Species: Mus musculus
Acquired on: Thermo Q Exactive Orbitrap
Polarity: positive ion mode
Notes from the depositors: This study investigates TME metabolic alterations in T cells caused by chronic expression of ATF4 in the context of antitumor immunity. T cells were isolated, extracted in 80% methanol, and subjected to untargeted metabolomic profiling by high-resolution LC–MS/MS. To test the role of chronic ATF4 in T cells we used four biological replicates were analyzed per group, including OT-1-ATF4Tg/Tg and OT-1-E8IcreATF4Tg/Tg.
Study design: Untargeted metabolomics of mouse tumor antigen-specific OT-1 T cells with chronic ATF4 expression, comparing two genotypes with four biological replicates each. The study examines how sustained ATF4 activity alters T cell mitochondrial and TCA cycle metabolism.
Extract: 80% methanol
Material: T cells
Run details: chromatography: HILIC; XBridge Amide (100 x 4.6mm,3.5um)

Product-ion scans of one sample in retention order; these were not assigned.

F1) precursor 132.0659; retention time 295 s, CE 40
86.0964:999

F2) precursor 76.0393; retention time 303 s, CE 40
58.0653:999 76.0394:853 67.7491:497 61.0784:381

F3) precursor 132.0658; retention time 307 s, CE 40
86.0964:999 69.0700:49

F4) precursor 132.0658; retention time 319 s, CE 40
86.0964:999 69.0698:42

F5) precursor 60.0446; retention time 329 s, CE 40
60.0448:999 55.6422:556

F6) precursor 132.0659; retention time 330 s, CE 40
86.0964:999 69.0699:43

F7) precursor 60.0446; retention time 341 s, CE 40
60.0447:999 50.0952:405 55.2077:398

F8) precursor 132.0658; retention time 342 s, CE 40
86.0964:999

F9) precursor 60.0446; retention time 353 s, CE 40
60.0445:999

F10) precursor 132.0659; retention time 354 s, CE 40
86.0964:999

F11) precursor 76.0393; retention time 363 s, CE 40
58.0653:999 76.0392:649 53.9291:262 55.0898:241 52.6693:225

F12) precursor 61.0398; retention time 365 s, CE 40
61.0398:999 50.0526:91
